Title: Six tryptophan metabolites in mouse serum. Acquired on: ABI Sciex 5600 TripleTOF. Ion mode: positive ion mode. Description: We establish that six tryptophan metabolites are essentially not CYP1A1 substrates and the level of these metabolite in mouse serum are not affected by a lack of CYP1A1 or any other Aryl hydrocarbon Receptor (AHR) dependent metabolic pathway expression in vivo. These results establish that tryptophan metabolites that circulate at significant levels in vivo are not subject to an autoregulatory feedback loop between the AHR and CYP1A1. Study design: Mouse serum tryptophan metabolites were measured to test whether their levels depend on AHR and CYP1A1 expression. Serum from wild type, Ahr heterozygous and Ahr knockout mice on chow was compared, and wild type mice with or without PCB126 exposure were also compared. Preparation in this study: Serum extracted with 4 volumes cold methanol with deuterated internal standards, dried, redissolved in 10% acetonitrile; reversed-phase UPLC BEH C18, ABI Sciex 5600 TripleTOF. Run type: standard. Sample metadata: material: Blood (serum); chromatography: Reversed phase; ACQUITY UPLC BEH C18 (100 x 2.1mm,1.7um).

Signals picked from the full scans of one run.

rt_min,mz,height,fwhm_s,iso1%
1.31,301.9573,9.3e2,17,-
1.31,227.0090,9.0e2,10,-
1.31,62.9898,9.0e2,17,-
1.31,245.9677,8.9e2,14,-
1.31,223.9440,8.7e2,17,-
1.31,137.0014,8.5e2,14,-
1.31,97.9940,7.7e2,14,-
1.31,134.9552,6.9e2,19,-
1.31,146.9956,6.3e2,19,17
1.31,129.0125,5.5e2,14,-
1.31,246.9316,5.1e2,14,-
1.31,105.9807,4.6e2,12,-
1.31,273.9261,4.6e2,12,-
1.31,62.0179,4.6e2,14,-
1.31,373.8886,4.1e2,14,-
1.31,179.9472,4.1e2,10,-
1.31,315.8815,3.8e2,10,-
1.31,150.9502,3.6e2,12,-
1.31,78.7775,3.5e2,17,-
1.31,248.9284,3.3e2,12,-
1.31,319.0036,3.3e2,10,-
1.31,90.4819,3.3e2,10,-
1.31,193.9538,3.1e2,17,-
1.31,275.9587,2.9e2,14,-
1.31,291.9315,2.7e2,12,-
1.31,179.0168,2.5e2,19,-
1.31,136.9217,2.5e2,14,-
1.31,242.9837,2.5e2,14,-
1.31,157.0344,2.4e2,14,-
1.31,165.9570,2.4e2,10,-
1.31,134.9192,2.0e2,10,-
1.31,58.9874,1.9e2,19,-
1.31,182.9404,1.8e2,12,-
1.31,245.9309,1.7e2,12,-
1.31,81.0011,1.4e2,17,-
1.31,121.5004,1.2e2,12,-
1.31,72.9906,9.1e1,17,-
1.35,225.0103,1.1e3,17,-
1.35,162.9731,1.0e3,19,8
1.35,167.9536,7.7e2,17,18
